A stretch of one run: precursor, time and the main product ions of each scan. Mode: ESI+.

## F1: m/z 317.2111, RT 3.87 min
MAJOR, > 50 % | 163.075 317.210
MODERATE, 15–50 % | 247.169 179.106 135.081 161.096 159.117 147.080 123.117 119.085 121.065 105.070 107.086 95.086

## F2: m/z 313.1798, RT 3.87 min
MAJOR, > 50 % | 163.075 229.086 313.179
MODERATE, 15–50 % | 295.169 243.101 255.138 229.122 213.127 69.071 135.080 189.091 215.106 163.112 227.107

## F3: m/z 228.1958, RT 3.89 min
MAJOR, > 50 % | 95.086 109.101 83.086
MODERATE, 15–50 % | 81.070 67.055 212.065 55.055 97.101 69.070 175.148 133.101
MINOR, ≤ 15 % | 119.085 123.117 93.070

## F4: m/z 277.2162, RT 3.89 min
MAJOR, > 50 % | 93.070 121.101 107.086 135.117 79.055 95.086
MODERATE, 15–50 % | 81.070 67.055 111.081 149.133 69.070 277.217 109.101 133.101

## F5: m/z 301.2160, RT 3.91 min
MAJOR, > 50 % | 267.174 197.096
MODERATE, 15–50 % | 283.205 173.096 268.177 213.127 188.120 301.214 111.081 199.148 185.096 211.111 198.100 160.088

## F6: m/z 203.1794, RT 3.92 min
MAJOR, > 50 % | 203.179 147.117 95.086 119.086
MODERATE, 15–50 % | 109.101 133.101 107.086 105.070 81.070 161.132 175.148 121.101
MINOR, ≤ 15 % | 93.070 123.117

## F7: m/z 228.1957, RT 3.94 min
MAJOR, > 50 % | 95.086 109.101
MODERATE, 15–50 % | 81.070 83.086 67.055 97.101 55.055 212.065 175.148 69.071 119.085 64.900
MINOR, ≤ 15 % | 93.070 133.101

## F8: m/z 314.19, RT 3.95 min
MAJOR, > 50 % | 241.158 199.111
MODERATE, 15–50 % | 185.096 214.135
MINOR, ≤ 15 % | 213.127 242.163 227.107 227.142 200.115 225.127 218.868 173.096 242.130 215.140

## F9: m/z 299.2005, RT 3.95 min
MAJOR, > 50 % | 163.075
MODERATE, 15–50 % | 299.200 281.189 135.080 123.117 95.086 81.070 119.086 173.096 211.111 197.096 225.126 109.101 157.101

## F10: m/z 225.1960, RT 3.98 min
MAJOR, > 50 % | 225.196 100.112
MODERATE, 15–50 % | 143.118 83.086
MINOR, ≤ 15 % | 61.040 101.115

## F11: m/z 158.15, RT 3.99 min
MAJOR, > 50 % | 125.002 106.992 128.951 55.935
MODERATE, 15–50 % | 97.008 135.945 158.154 117.959 146.961
MINOR, ≤ 15 % | 78.997 102.092 153.956 90.948 107.951

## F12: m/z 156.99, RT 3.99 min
MAJOR, > 50 % | 115.964 125.002
MODERATE, 15–50 % | 106.992 74.938 133.974
MINOR, ≤ 15 % | 97.008 92.948 78.997 126.955 53.940 113.964 72.938 110.071 102.092

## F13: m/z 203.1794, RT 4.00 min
MAJOR, > 50 % | 203.179 147.117
MODERATE, 15–50 % | 95.086 133.101 81.070 119.085 109.101 105.070 161.132 107.086 84.960 121.101 69.070
MINOR, ≤ 15 % | 93.070

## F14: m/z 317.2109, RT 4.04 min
MAJOR, > 50 % | 215.143
MODERATE, 15–50 % | 187.111 185.095 169.101
MINOR, ≤ 15 % | 269.189 157.101 95.086 145.101 197.132 159.116 171.116 147.080 119.085 121.101

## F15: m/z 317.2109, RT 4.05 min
MAJOR, > 50 % | 215.143
MODERATE, 15–50 % | 187.111 216.146 185.096 95.086 145.101
MINOR, ≤ 15 % | 169.101 159.116 107.086 105.070 147.080 197.132 173.096 119.085

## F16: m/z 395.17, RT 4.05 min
MAJOR, > 50 % | 98.097 311.117
MODERATE, 15–50 % | 182.154
MINOR, ≤ 15 % | 114.091 99.100 312.119

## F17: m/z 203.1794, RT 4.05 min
MAJOR, > 50 % | 203.179 147.117
MODERATE, 15–50 % | 95.086 133.101 119.086 105.070 109.101 161.132 107.086 84.960 81.070 175.148 121.101 64.070

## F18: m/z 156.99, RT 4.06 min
MAJOR, > 50 % | 115.964 125.002
MODERATE, 15–50 % | 106.992 74.938 133.974 97.008
MINOR, ≤ 15 % | 92.948 78.997 126.955 110.071 113.964 53.940 114.966 72.938

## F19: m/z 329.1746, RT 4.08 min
MAJOR, > 50 % | 251.143 279.138
MODERATE, 15–50 % | 297.148 269.152 329.174 261.127 223.147 183.080 199.111 197.095 267.137
MINOR, ≤ 15 % | 237.091 195.080 233.132

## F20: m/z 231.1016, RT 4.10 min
MAJOR, > 50 % | 171.080 185.096
MODERATE, 15–50 % | 189.091 170.072
MINOR, ≤ 15 % | 231.101 172.084 157.101 186.099 213.091 167.085 143.085 145.065 142.078 129.070

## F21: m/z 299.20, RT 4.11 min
MAJOR, > 50 % | 197.096 281.189 211.111
MODERATE, 15–50 % | 299.200 199.111 227.106 185.096 105.070 225.127 95.086 173.096 161.096
MINOR, ≤ 15 % | 227.142 239.143

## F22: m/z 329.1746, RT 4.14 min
MAJOR, > 50 % | 199.112 197.096
MODERATE, 15–50 % | 265.158 161.096 269.153 211.111 201.127 283.169 173.096 227.107 267.174 251.142 241.086 225.127

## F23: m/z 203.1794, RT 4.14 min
MAJOR, > 50 % | 203.179 95.086 147.117
MODERATE, 15–50 % | 109.101 107.086 133.101 81.070 121.101 105.070 119.086 161.132
MINOR, ≤ 15 % | 93.070 175.148 123.117

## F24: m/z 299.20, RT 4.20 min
MAJOR, > 50 % | 299.198
MODERATE, 15–50 % | 135.080 197.096 281.190 119.085 107.086 81.070 95.086 225.126 253.158 217.122 189.127 109.101 197.133

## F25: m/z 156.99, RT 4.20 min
MAJOR, > 50 % | 115.964
MODERATE, 15–50 % | 125.003 106.992 74.938 133.975 97.008
MINOR, ≤ 15 % | 92.948 78.997 126.955 53.940 110.071 113.964 72.938 133.950

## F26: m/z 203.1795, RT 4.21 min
MAJOR, > 50 % | 203.179 147.117 95.086 133.101
MODERATE, 15–50 % | 109.101 119.086 105.070 161.132 107.086 121.101 81.070
MINOR, ≤ 15 % | 175.148 93.070 69.070

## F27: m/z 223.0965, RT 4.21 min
MAJOR, > 50 % | 149.023
MODERATE, 15–50 % | 155.974 177.956
MINOR, ≤ 15 % | 62.019 156.982 150.027 177.055 95.086 200.972 208.037 159.946 81.070 137.964 132.958

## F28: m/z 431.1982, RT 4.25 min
MAJOR, > 50 % | 220.087 431.198 313.145
MODERATE, 15–50 % | 237.113
MINOR, ≤ 15 % | 195.091 221.090 314.148 119.060 114.092

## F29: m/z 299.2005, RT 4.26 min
MAJOR, > 50 % | 197.096 281.190 299.200 211.112
MODERATE, 15–50 % | 185.096 199.111 95.086 225.127 173.096 161.096 175.112
MINOR, ≤ 15 % | 227.143 239.142 97.102

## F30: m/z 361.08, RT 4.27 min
MAJOR, > 50 % | 345.056 329.061
MODERATE, 15–50 % | 346.058 361.082 330.032 314.038
MINOR, ≤ 15 % | 330.064 344.050 300.058 331.034 328.057 286.042 301.065 302.036

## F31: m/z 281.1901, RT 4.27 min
MAJOR, > 50 % | 197.096 281.190
MODERATE, 15–50 % | 211.112 185.096 171.080 199.112 95.086 225.127 173.096
MINOR, ≤ 15 % | 161.096 109.101 239.143 97.102 211.147

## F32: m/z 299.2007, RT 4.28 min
MAJOR, > 50 % | 197.096 281.190 211.112
MODERATE, 15–50 % | 299.200 185.096 199.112 282.193 95.086 198.099 225.127 173.096 161.096 175.112 212.115

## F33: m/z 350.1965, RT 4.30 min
MAJOR, > 50 % | 91.055 155.107
MODERATE, 15–50 % | 109.101
MINOR, ≤ 15 % | 137.096 227.143 99.045 209.132 83.050 156.110 92.058 67.055

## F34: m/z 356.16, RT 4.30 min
MAJOR, > 50 % | 264.097
MODERATE, 15–50 % | 356.155 265.100
MINOR, ≤ 15 % | 249.074 333.127 91.055 81.070 95.086 107.086

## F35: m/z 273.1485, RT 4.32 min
MAJOR, > 50 % | 91.055
MODERATE, 15–50 % | 155.107 109.101
MINOR, ≤ 15 % | 137.096 92.058 169.101 209.132 83.050 157.101 227.143

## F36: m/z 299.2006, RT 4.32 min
MAJOR, > 50 % | 197.096 281.190 299.200
MODERATE, 15–50 % | 199.111 211.112 185.096 95.086 173.096 217.122 201.127 225.127 175.111 161.096 187.112

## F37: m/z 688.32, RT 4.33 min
MAJOR, > 50 % | 355.151
MODERATE, 15–50 % | 356.155
MINOR, ≤ 15 % | 264.096

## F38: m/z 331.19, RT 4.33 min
MAJOR, > 50 % | 316.058
MODERATE, 15–50 % | 298.193 299.055
MINOR, ≤ 15 % | 288.062 317.061 167.034 283.169 271.060 153.055 151.039 300.060 125.096 287.054 243.065

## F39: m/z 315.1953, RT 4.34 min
MAJOR, > 50 % | 163.075 165.127
MODERATE, 15–50 % | 189.091 315.194 229.122 121.101
MINOR, ≤ 15 % | 135.081 123.117 147.080 227.142 159.081 297.184 95.086 91.055

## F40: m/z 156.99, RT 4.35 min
MAJOR, > 50 % | 115.964
MODERATE, 15–50 % | 125.003 74.938 106.992 133.975
MINOR, ≤ 15 % | 97.008 92.948 78.997 126.955 113.964 72.938 114.966 53.940 110.072

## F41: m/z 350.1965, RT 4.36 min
MAJOR, > 50 % | 91.055 155.107
MODERATE, 15–50 % | 109.101
MINOR, ≤ 15 % | 137.096 227.143 99.044 133.102 209.133 114.091 92.058

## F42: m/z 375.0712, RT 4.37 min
MAJOR, > 50 % | 360.047 375.071 342.037
MODERATE, 15–50 % | 344.052 345.023 329.029
MINOR, ≤ 15 % | 359.039 361.050 343.042 316.058 314.041 331.044 326.042 288.062

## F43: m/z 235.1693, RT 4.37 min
MAJOR, > 50 % | 235.169 179.106 193.122 175.148 151.112
MODERATE, 15–50 % | 133.101 93.070 119.085 81.070 107.086 217.158 137.096 147.117 69.034

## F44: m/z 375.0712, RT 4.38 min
MAJOR, > 50 % | 360.047 375.071 342.037
MODERATE, 15–50 % | 361.051 343.040 344.052 345.023 329.029
MINOR, ≤ 15 % | 316.057 346.027 345.057 330.033 359.039 314.041

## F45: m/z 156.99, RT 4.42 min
MAJOR, > 50 % | 115.964
MODERATE, 15–50 % | 125.002 106.992 74.938 133.974
MINOR, ≤ 15 % | 97.008 92.948 78.997 126.955 110.071 72.938 53.940 113.964 114.966

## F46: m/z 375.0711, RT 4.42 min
MAJOR, > 50 % | 360.047 375.071 342.037
MODERATE, 15–50 % | 344.053 345.023 329.029
MINOR, ≤ 15 % | 359.040 361.051 343.042 316.057 331.044 288.062 315.048 326.042

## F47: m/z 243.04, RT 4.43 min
MAJOR, > 50 % | 225.031 197.036
MODERATE, 15–50 % | 215.047 243.042 162.067 137.060
MINOR, ≤ 15 % | 226.034 198.040 161.060 173.036 226.080 159.117 105.070

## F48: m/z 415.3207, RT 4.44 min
MAJOR, > 50 % | 137.132 95.086 81.070
MODERATE, 15–50 % | 109.101 123.117 147.116 161.132 107.085
MINOR, ≤ 15 % | 69.070 173.133 57.070 133.101 121.101 171.117

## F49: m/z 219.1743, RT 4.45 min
MAJOR, > 50 % | 219.174
MODERATE, 15–50 % | 203.143
MINOR, ≤ 15 % | 105.070 159.117 161.132 173.133 145.101 119.085 121.101 201.164 107.086 81.070 133.101 131.085

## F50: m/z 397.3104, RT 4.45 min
MAJOR, > 50 % | 161.132 147.117
MODERATE, 15–50 % | 95.086 121.101 133.101 135.117 191.179 109.101 107.086 203.179 81.070 114.091 119.086
MINOR, ≤ 15 % | 189.163

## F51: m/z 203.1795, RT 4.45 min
MAJOR, > 50 % | 203.179 147.117 119.086
MODERATE, 15–50 % | 105.070 133.101 95.086 109.101 161.132 107.086 81.070 121.101
MINOR, ≤ 15 % | 69.070 123.117 175.148

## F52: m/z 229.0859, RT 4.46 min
MAJOR, > 50 % | 229.086
MODERATE, 15–50 % | 175.039 187.039 159.044
MINOR, ≤ 15 % | 187.075 201.055 173.059 188.042 176.042 211.075 189.054 214.061 201.091 67.055

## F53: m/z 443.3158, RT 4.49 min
MAJOR, > 50 % | 137.132 95.086 81.070
MODERATE, 15–50 % | 123.117 109.101 217.122
MINOR, ≤ 15 % | 57.071 69.070 83.086 121.101 107.086 135.117 67.055 133.101

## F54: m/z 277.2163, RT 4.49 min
MAJOR, > 50 % | 93.070 109.101 81.070 107.086 95.086 121.101 67.055
MODERATE, 15–50 % | 111.081 133.101 135.117 69.070 55.055 137.096 149.132

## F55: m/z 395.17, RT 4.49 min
MAJOR, > 50 % | 98.097 311.117
MODERATE, 15–50 % | 182.154
MINOR, ≤ 15 % | 63.965 335.219 63.962 312.118 395.173

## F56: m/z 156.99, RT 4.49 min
MAJOR, > 50 % | 115.964
MODERATE, 15–50 % | 125.003 106.992 74.938 133.974
MINOR, ≤ 15 % | 97.008 92.948 126.955 78.998 72.938 110.071 114.965 142.078 113.964

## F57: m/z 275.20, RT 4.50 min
MAJOR, > 50 % | 275.200 105.070 133.101 147.117 119.086 95.086 159.117 81.070
MODERATE, 15–50 % | 64.046 145.101 107.086 64.043 91.054 109.101

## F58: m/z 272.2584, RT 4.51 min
MAJOR, > 50 % | 272.258 104.071
MODERATE, 15–50 % | 58.066 57.071
MINOR, ≤ 15 % | 71.086 85.102 169.101 135.080 102.055

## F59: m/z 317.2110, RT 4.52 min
MAJOR, > 50 % | 121.065 135.080
MODERATE, 15–50 % | 317.209 147.080 299.201 203.143 93.070 281.190 161.096 189.127 95.086 123.117 81.070 107.086

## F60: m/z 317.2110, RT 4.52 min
MAJOR, > 50 % | 121.065 135.080
MODERATE, 15–50 % | 147.080 317.210 203.143 281.190 161.096 299.201 95.086 93.070 121.101 107.086 81.070 189.127

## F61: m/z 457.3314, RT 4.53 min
MAJOR, > 50 % | 137.132 95.086 81.070
MODERATE, 15–50 % | 123.117 109.101
MINOR, ≤ 15 % | 69.070 213.128 63.945 215.143 67.055 171.117 107.086 121.101 57.071

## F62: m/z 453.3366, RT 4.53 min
MAJOR, > 50 % | 201.163 189.164 119.086 95.086 187.148 107.086
MODERATE, 15–50 % | 121.101 133.101 159.117 145.101 213.164 109.101 81.070 175.148

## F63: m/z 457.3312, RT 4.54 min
MAJOR, > 50 % | 95.086 137.132 81.070
MODERATE, 15–50 % | 123.117 109.101
MINOR, ≤ 15 % | 138.136 69.070 215.143 57.071 67.055 96.089 121.101 83.086 213.127

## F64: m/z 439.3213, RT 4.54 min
MAJOR, > 50 % | 95.086 203.143 191.179 121.101 109.101 133.101 135.117 147.117 189.127 81.070
MODERATE, 15–50 % | 123.117 185.133 119.086 171.117

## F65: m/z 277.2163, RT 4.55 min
MAJOR, > 50 % | 93.070 107.086 121.101 81.070 95.086 135.117 67.055
MODERATE, 15–50 % | 79.055 69.070 111.081 277.216 109.101 83.086 133.101

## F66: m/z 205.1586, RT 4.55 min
MAJOR, > 50 % | 175.148 145.101 123.117 205.159 81.070 105.070 187.148
MODERATE, 15–50 % | 173.132 95.086 131.085 121.101 119.086 107.086 83.050

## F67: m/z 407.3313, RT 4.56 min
MAJOR, > 50 % | 187.148
MODERATE, 15–50 % | 95.086 107.086 121.101 109.101 119.086 145.101 173.132 213.164 133.101 81.070 215.179 159.117 189.164

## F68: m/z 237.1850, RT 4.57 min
MAJOR, > 50 % | 165.127 71.050
MODERATE, 15–50 % | 219.174 147.117 213.923 149.133 161.132 81.070 121.101 183.912 237.184 107.086 93.070 89.060

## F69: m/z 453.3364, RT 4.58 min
MAJOR, > 50 % | 95.086 201.164 107.086 119.086 189.164 121.101 133.101 187.148 159.117 145.101 215.179 173.132 147.117
MODERATE, 15–50 % | 109.101

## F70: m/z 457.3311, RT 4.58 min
MAJOR, > 50 % | 137.132 95.086 81.070
MODERATE, 15–50 % | 123.117 109.101 121.101 107.086
MINOR, ≤ 15 % | 215.143 69.071 83.086 135.117 147.117 201.128 149.133

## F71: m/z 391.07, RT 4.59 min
MAJOR, > 50 % | 376.042 361.019
MODERATE, 15–50 % | 149.023 391.066 358.032
MINOR, ≤ 15 % | 377.045 362.022 315.013 343.007 71.085 57.070 333.024 375.034

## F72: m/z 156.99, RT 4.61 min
MAJOR, > 50 % | 115.964
MODERATE, 15–50 % | 125.003 74.938 106.992 133.975
MINOR, ≤ 15 % | 97.008 92.948 78.997 126.955 110.071 113.964 72.938 142.078 53.940

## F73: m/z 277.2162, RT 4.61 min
MAJOR, > 50 % | 93.070 107.086 81.070 95.086 121.101 171.117 79.055
MODERATE, 15–50 % | 135.117 67.055 109.101 69.070 133.101 277.215 105.070

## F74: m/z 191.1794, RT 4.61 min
MAJOR, > 50 % | 191.179 121.101 95.086 135.117
MODERATE, 15–50 % | 107.086 109.101 69.070 93.070 149.132 81.070
MINOR, ≤ 15 % | 83.086 135.080 97.102 105.963

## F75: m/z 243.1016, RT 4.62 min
MAJOR, > 50 % | 91.055 105.070
MODERATE, 15–50 % | 92.058
MINOR, ≤ 15 % | 106.073 133.065 225.091

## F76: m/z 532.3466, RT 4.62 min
MAJOR, > 50 % | 532.347
MINOR, ≤ 15 % | 504.352 391.268 505.355 418.277 128.947 433.313 432.293 114.091

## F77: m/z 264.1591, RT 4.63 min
MAJOR, > 50 % | 166.050 123.044
MODERATE, 15–50 % | 149.023 95.049 264.159 57.071
MINOR, ≤ 15 % | 111.044 124.047 167.053 93.034 119.085

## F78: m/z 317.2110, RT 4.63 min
MAJOR, > 50 % | 267.174 239.179
MINOR, ≤ 15 % | 317.210 285.185 299.201 268.177 183.117 131.085 197.132 240.182 211.112 145.101 169.101 225.128

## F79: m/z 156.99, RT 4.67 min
MAJOR, > 50 % | 115.964
MODERATE, 15–50 % | 125.003 74.938 106.992 133.975
MINOR, ≤ 15 % | 97.008 92.948 78.998 72.938 113.964 126.955 116.973 110.072 53.940

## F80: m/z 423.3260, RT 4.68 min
MAJOR, > 50 % | 95.086 81.070 377.321 107.086 239.179 135.117 119.086 187.148 109.101 133.101 147.117 173.132
MODERATE, 15–50 % | 69.070 185.132

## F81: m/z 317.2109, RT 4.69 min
MAJOR, > 50 % | 121.065 135.080
MODERATE, 15–50 % | 317.210 227.143 281.190 147.080 299.200 93.070 189.127 161.096 239.180 267.174 69.071 107.086

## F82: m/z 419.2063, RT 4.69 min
MAJOR, > 50 % | 167.070 181.086
MODERATE, 15–50 % | 181.050 195.101 173.096 216.114 201.091 209.117 169.086 195.065
MINOR, ≤ 15 % | 109.101 163.076 107.049 69.070

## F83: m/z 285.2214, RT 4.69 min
MAJOR, > 50 % | 285.221
MODERATE, 15–50 % | 147.117 267.211 105.070 159.117 95.086 81.070 97.065 227.179 131.086 239.179 145.101 119.086 109.101

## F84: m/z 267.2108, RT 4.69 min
MAJOR, > 50 % | 267.211
MODERATE, 15–50 % | 211.148 225.164 239.179 95.086 197.132 157.101 145.101
MINOR, ≤ 15 % | 171.117 183.117 185.132 159.117 131.086 143.085

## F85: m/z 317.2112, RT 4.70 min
MAJOR, > 50 % | 121.065 135.080
MODERATE, 15–50 % | 227.143 317.210 281.189 147.080 189.128 299.200 69.070 93.070 137.096 107.086 159.117 161.096

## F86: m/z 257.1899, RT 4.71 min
MAJOR, > 50 % | 105.070 95.086 81.070 197.132 109.101 240.097 161.132 121.101 145.101 199.148 107.086 257.190 157.101
MODERATE, 15–50 % | 239.179

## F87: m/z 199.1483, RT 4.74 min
MAJOR, > 50 % | 199.148 157.101 143.085
MODERATE, 15–50 % | 129.070 171.117
MINOR, ≤ 15 % | 117.070 119.086 158.105 128.951 74.097 144.089 172.120 130.073 55.055

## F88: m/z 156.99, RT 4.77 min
MAJOR, > 50 % | 115.964
MODERATE, 15–50 % | 125.003 74.938 106.992 133.975
MINOR, ≤ 15 % | 92.948 97.008 78.997 72.938 63.936 110.071 142.078 129.070 113.964

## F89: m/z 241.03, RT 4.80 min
MAJOR, > 50 % | 223.015
MODERATE, 15–50 % | 208.883
MINOR, ≤ 15 % | 137.023 227.071 131.049 236.879 105.070 224.018 231.900 113.964 190.873 57.070 157.101 84.960

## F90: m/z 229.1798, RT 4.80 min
MAJOR, > 50 % | 71.086 57.071 95.086 85.102 57.034
MODERATE, 15–50 % | 81.070 229.178 89.060 155.143 173.153 103.076
MINOR, ≤ 15 % | 67.055 69.070 55.055

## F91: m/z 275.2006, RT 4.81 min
MAJOR, > 50 % | 275.199 133.101 105.070 119.086 81.070 159.117 109.101 95.086 107.086 147.117
MODERATE, 15–50 % | 145.101 217.158 83.050 131.086

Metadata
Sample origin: Euphorbiaceae
MS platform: Q-Exactive Plus
Preparation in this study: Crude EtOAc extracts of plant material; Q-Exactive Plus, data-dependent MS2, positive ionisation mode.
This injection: material: plant crude extract; extract: ethyl acetate; method: Q-Exactive Plus, ddMS2, positive mode; setting: New Caledonia
Data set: New Caledonian Euphorbiaceae part1
Keywords: euphorbiaceae, new-caledonia
